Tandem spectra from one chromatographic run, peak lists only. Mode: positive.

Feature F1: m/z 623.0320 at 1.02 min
{"mz": [623.029, 540.005, 477.984, 558.019, 475.983, 390.959, 393.967, 353.951, 185.941, 85.106], "abundance": [100, 70, 56, 42, 39, 28, 28, 28, 27, 27]}

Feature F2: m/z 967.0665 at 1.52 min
{"mz": [922.007, 923.019, 135.000, 922.139, 115.038, 471.302, 922.805, 923.107, 922.641, 737.166], "abundance": [100, 35, 18, 14, 11, 11, 11, 10, 10, 9]}

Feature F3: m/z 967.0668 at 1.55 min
{"mz": [922.007, 923.021, 519.002, 922.184, 927.358, 927.594, 448.978, 235.118, 578.839, 649.922], "abundance": [100, 18, 10, 10, 8, 7, 7, 7, 7, 7]}

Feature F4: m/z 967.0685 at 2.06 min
{"mz": [922.010, 923.011, 924.017, 923.219, 203.055, 247.925, 775.451, 652.737, 690.745, 843.126], "abundance": [100, 43, 13, 12, 11, 10, 10, 9, 9, 9]}

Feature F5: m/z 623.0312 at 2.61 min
{"mz": [623.029, 477.983, 540.010, 541.003, 475.994, 309.135, 559.533, 186.967, 355.373, 393.959], "abundance": [100, 84, 58, 50, 49, 43, 39, 38, 36, 35]}

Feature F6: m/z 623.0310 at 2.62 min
{"mz": [540.004, 623.027, 572.715, 267.960, 542.780, 247.933, 320.150, 447.139, 137.994, 373.096], "abundance": [100, 61, 18, 17, 17, 17, 17, 16, 16, 16]}

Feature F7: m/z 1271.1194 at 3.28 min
{"mz": [350.115, 351.116, 922.013, 160.044, 192.053, 352.125, 89.017, 944.989, 191.085, 106.069], "abundance": [100, 30, 13, 13, 12, 11, 10, 9, 9, 9]}

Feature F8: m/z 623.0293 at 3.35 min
{"mz": [540.003, 413.978, 623.036, 476.924, 377.300, 195.101, 382.057, 189.115, 334.935, 323.766], "abundance": [100, 79, 71, 67, 61, 56, 56, 55, 55, 54]}

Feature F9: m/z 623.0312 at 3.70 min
{"mz": [539.998, 623.034, 475.983, 558.013, 411.991, 130.055, 528.990, 84.089, 496.797, 267.141], "abundance": [100, 92, 69, 68, 44, 42, 42, 41, 39, 38]}

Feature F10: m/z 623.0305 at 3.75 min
{"mz": [623.035, 540.003, 508.997, 250.086, 419.127, 227.965, 382.970, 439.263, 433.967, 473.139], "abundance": [100, 92, 40, 40, 39, 37, 37, 35, 35, 35]}

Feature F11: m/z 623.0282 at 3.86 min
{"mz": [540.014, 623.028, 414.987, 558.004, 136.083, 120.923, 399.893, 477.987, 620.992, 375.192], "abundance": [100, 91, 68, 66, 57, 46, 45, 45, 44, 43]}

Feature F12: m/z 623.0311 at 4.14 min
{"mz": [623.024, 447.057, 111.080, 267.122, 498.948, 216.060, 400.414, 383.263, 513.654, 454.894], "abundance": [100, 30, 29, 28, 24, 23, 23, 23, 23, 22]}

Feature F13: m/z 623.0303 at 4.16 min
{"mz": [623.035, 540.012, 528.103, 426.903, 287.954, 617.104, 189.118, 268.980, 395.963, 541.012], "abundance": [100, 70, 44, 42, 41, 41, 40, 39, 37, 37]}

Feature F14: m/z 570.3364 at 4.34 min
{"mz": [184.075, 273.218, 369.270, 87.109, 185.076, 134.092, 418.086, 104.118, 362.090, 257.975], "abundance": [100, 17, 14, 14, 14, 14, 13, 13, 13, 13]}

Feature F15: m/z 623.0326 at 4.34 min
{"mz": [623.030, 540.014, 170.973, 349.964, 475.997, 428.988, 124.084, 333.942, 558.086, 245.935], "abundance": [100, 34, 31, 29, 27, 26, 26, 25, 25, 24]}

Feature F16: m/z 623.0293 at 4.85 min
{"mz": [540.001, 407.031, 196.088, 217.040, 475.992, 89.068, 544.945, 370.161, 487.896, 443.221], "abundance": [100, 50, 48, 46, 46, 44, 43, 42, 42, 41]}

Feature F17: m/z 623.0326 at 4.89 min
{"mz": [623.036, 464.988, 174.077, 415.975, 224.163, 290.852, 133.085, 102.069, 154.074, 131.075], "abundance": [100, 53, 45, 44, 43, 42, 39, 36, 35, 35]}

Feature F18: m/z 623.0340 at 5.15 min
{"mz": [540.007, 416.977, 307.139, 221.117, 339.029, 146.100, 280.997, 475.996, 495.207, 124.082], "abundance": [100, 89, 82, 78, 78, 73, 73, 73, 68, 67]}

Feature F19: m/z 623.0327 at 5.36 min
{"mz": [540.011, 623.034, 469.871, 385.098, 430.797, 332.959, 520.026, 285.151, 278.862, 456.906], "abundance": [100, 93, 47, 45, 45, 44, 43, 43, 40, 40]}

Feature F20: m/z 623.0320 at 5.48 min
{"mz": [623.036, 203.772, 540.009, 107.976, 105.988, 224.006, 570.030, 245.141, 290.925, 441.086], "abundance": [100, 81, 78, 73, 65, 63, 60, 58, 58, 58]}

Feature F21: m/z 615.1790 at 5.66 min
{"mz": [615.179, 556.166, 221.147, 184.079, 130.069, 124.085, 291.025, 446.820, 265.176, 418.493], "abundance": [100, 10, 8, 8, 7, 7, 7, 7, 7, 7]}

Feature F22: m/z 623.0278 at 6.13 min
{"mz": [540.008, 623.030, 148.968, 471.280, 196.972, 271.123, 444.063, 309.163, 233.223, 477.993], "abundance": [100, 93, 59, 59, 58, 58, 58, 57, 56, 55]}

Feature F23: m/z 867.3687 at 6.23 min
{"mz": [453.169, 454.172, 455.171, 437.188, 453.227, 177.117, 457.254, 259.132, 141.034, 457.190], "abundance": [100, 21, 12, 8, 7, 6, 6, 6, 6, 6]}

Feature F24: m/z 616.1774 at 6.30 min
{"mz": [616.177, 557.162, 558.162, 614.180, 559.167, 543.148, 498.143, 155.105, 373.000, 172.121], "abundance": [100, 22, 13, 8, 7, 3, 3, 2, 2, 2]}

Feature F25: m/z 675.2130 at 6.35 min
{"mz": [616.176, 617.180, 618.179, 614.185, 557.158, 619.189, 595.162, 521.140, 638.165, 615.183], "abundance": [100, 35, 18, 8, 5, 4, 4, 4, 4, 3]}

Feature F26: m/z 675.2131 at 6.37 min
{"mz": [616.177, 617.180, 618.180, 614.180, 557.160, 634.185, 594.170, 595.174], "abundance": [100, 37, 11, 10, 6, 4, 4, 3]}

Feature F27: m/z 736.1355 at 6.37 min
{"mz": [616.175, 656.169, 617.176, 595.165, 618.182, 521.136, 657.158, 518.993, 117.094, 594.164], "abundance": [100, 52, 45, 17, 17, 15, 14, 13, 13, 13]}

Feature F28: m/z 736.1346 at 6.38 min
{"mz": [616.174, 656.168, 617.179, 595.165, 736.142, 498.145, 657.176, 674.160, 506.574, 618.182], "abundance": [100, 46, 42, 38, 27, 22, 18, 17, 17, 16]}

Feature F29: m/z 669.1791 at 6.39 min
{"mz": [616.177, 617.180, 614.180, 104.116, 188.105, 133.088, 323.016, 616.282, 635.177, 640.138], "abundance": [100, 39, 28, 11, 10, 10, 9, 9, 9, 9]}

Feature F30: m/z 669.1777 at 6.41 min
{"mz": [616.173, 614.184, 617.180, 618.173, 164.083, 459.053, 656.158, 558.156, 135.009, 303.191], "abundance": [100, 59, 45, 13, 11, 11, 11, 10, 10, 10]}

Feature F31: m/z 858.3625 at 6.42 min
{"mz": [616.175, 617.176, 618.191, 614.185, 266.070, 339.285, 338.286, 615.195, 655.127, 758.116], "abundance": [100, 54, 11, 10, 7, 7, 6, 6, 5, 5]}

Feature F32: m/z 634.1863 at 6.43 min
{"mz": [616.177, 618.190, 617.176, 133.092, 557.162, 404.205, 616.284, 319.169, 573.190, 421.327], "abundance": [100, 33, 29, 21, 14, 14, 13, 12, 12, 11]}

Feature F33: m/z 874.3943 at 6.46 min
{"mz": [616.175, 617.179, 618.185, 614.176, 619.178, 635.180, 617.256, 389.239, 616.034, 615.238], "abundance": [100, 44, 15, 5, 5, 5, 4, 4, 4, 4]}

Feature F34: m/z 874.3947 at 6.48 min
{"mz": [616.174, 617.177, 614.176, 618.180, 614.210, 636.202, 97.075, 617.977, 616.251, 162.098], "abundance": [100, 46, 18, 17, 7, 5, 4, 4, 4, 4]}

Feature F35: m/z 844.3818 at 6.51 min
{"mz": [616.176, 617.175, 618.182, 184.078, 614.186, 140.148, 267.157, 615.129, 463.275, 617.034], "abundance": [100, 72, 29, 23, 10, 9, 9, 9, 9, 9]}

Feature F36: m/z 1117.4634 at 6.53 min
{"mz": [616.175, 617.178, 542.320, 615.186, 618.176, 614.182, 211.101, 812.053, 104.126, 435.265], "abundance": [100, 46, 35, 30, 24, 20, 18, 15, 14, 14]}

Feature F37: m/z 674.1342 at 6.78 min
{"mz": [616.176, 617.176, 614.181, 476.266, 166.096, 634.174, 594.163, 595.159, 559.162, 146.105], "abundance": [100, 56, 12, 9, 8, 8, 8, 8, 7, 7]}

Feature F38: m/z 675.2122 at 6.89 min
{"mz": [616.178, 617.179, 656.172, 521.135, 498.144, 335.213, 557.150, 618.170, 612.155, 614.177], "abundance": [100, 43, 31, 20, 13, 13, 12, 11, 11, 11]}

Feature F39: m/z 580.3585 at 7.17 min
{"mz": [184.075, 185.079, 245.029, 204.104, 310.987, 125.005, 334.089, 149.024, 323.212, 367.088], "abundance": [100, 14, 13, 13, 12, 12, 11, 10, 10, 9]}

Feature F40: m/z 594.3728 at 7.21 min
{"mz": [184.074, 185.077, 293.211, 315.208, 188.970, 98.986, 166.060, 120.984, 341.298, 295.987], "abundance": [100, 31, 19, 14, 12, 12, 12, 11, 11, 11]}

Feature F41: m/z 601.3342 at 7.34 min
{"mz": [341.306, 155.017, 349.234, 267.266, 173.024, 359.926, 133.088, 168.036, 342.311, 341.359], "abundance": [100, 28, 22, 15, 14, 14, 12, 12, 12, 11]}

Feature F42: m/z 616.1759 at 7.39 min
{"mz": [616.175, 557.163, 558.166, 335.219, 614.177, 142.952, 559.169, 373.238, 215.059, 245.032], "abundance": [100, 33, 20, 7, 6, 6, 5, 5, 5, 4]}

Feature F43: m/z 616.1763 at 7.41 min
{"mz": [616.176, 557.162, 558.165, 335.123, 614.177, 559.163, 307.181, 305.209, 556.168, 165.167], "abundance": [100, 42, 17, 17, 16, 8, 5, 4, 4, 3]}

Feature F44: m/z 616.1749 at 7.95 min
{"mz": [616.174, 557.165, 558.162, 544.148, 163.113, 265.108, 102.070, 319.187, 316.197, 209.125], "abundance": [100, 44, 20, 11, 9, 9, 9, 8, 8, 8]}

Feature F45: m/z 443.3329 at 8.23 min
{"mz": [443.333, 404.240, 131.084, 181.121, 96.046, 164.929, 343.125, 199.934, 313.195, 359.250], "abundance": [100, 16, 15, 14, 14, 14, 14, 13, 13, 13]}

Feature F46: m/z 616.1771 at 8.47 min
{"mz": [616.173, 557.159, 289.139, 558.169, 308.109, 222.133, 516.289, 322.280, 158.931, 194.952], "abundance": [100, 45, 25, 19, 18, 18, 18, 17, 16, 16]}

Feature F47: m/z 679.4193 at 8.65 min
{"mz": [184.077, 679.418, 617.192, 104.113, 125.001, 164.936, 267.125, 186.079, 327.134, 401.241], "abundance": [100, 21, 15, 14, 12, 12, 11, 10, 10, 10]}

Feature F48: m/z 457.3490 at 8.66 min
{"mz": [457.349, 373.231, 230.143, 140.069, 238.947, 364.834, 337.180, 211.098, 203.180, 161.090], "abundance": [100, 17, 15, 15, 15, 14, 14, 13, 13, 13]}

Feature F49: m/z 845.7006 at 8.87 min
{"mz": [184.076, 661.611, 185.070, 727.333, 552.507, 358.874, 504.389, 99.099, 843.738, 125.007], "abundance": [100, 23, 15, 12, 12, 11, 11, 10, 10, 10]}

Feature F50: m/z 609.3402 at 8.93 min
{"mz": [609.342, 224.089, 283.265, 164.930, 105.079, 196.880, 123.132, 178.137, 137.036, 427.252], "abundance": [100, 4, 4, 4, 4, 4, 4, 4, 3, 3]}

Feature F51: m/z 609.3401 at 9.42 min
{"mz": [609.341, 355.084, 184.894, 540.269, 607.318, 300.942, 131.041, 166.124, 186.158, 130.101], "abundance": [100, 5, 4, 4, 3, 3, 3, 3, 3, 3]}

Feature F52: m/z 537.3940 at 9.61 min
{"mz": [537.395, 369.213, 259.132, 227.074, 177.122, 169.153, 245.106, 451.339, 125.083, 307.177], "abundance": [100, 13, 13, 12, 11, 10, 10, 9, 9, 9]}

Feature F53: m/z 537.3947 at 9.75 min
{"mz": [537.395, 535.320, 181.131, 422.912, 405.853, 219.103, 535.361, 349.121, 369.218, 405.341], "abundance": [100, 7, 5, 3, 3, 3, 3, 3, 3, 3]}

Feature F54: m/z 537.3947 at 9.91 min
{"mz": [537.395, 535.320, 369.215, 122.073, 282.276, 422.944, 107.083, 121.105, 343.207, 231.088], "abundance": [100, 2, 2, 1, 1, 1, 1, 1, 1, 1]}

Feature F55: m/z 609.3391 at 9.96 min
{"mz": [609.340, 538.398, 607.418, 313.171, 203.109, 139.079, 244.270, 271.109, 606.437, 268.097], "abundance": [100, 10, 10, 9, 9, 8, 8, 8, 8, 7]}

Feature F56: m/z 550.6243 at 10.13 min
{"mz": [550.626, 296.126, 175.036, 163.153, 251.118, 305.160, 302.102, 464.519, 548.319, 157.126], "abundance": [100, 16, 15, 14, 14, 13, 13, 13, 13, 13]}

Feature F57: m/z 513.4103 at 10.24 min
{"mz": [513.413, 143.017, 419.399, 193.157, 283.259, 161.135, 351.076, 339.190, 107.090, 251.130], "abundance": [100, 9, 8, 8, 8, 7, 7, 7, 7, 7]}

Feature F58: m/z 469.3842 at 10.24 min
{"mz": [469.385, 466.542, 136.129, 123.088, 227.191, 116.054, 124.087, 107.970, 237.241, 111.119], "abundance": [100, 14, 13, 13, 13, 11, 11, 10, 10, 10]}

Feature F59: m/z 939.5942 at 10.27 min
{"mz": [939.599, 694.358, 527.314, 935.650, 584.376, 750.413, 471.246, 48.071, 117.096, 564.233], "abundance": [100, 13, 12, 12, 11, 11, 10, 10, 9, 9]}

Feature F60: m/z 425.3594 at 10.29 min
{"mz": [425.358, 195.099, 168.093, 137.096, 184.074, 324.325, 357.922, 377.158, 179.003, 119.092], "abundance": [100, 11, 10, 9, 8, 7, 6, 6, 5, 5]}

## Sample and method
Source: Mus musculus
Mass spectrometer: maXis
Method: extraction methanol-water (1:1); C18 positive ESI
Extract: methanol-water (1:1)
Genotype: germ free
Sex: female
Health: healthy
Dataset: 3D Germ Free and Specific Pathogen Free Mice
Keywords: mouse
Repository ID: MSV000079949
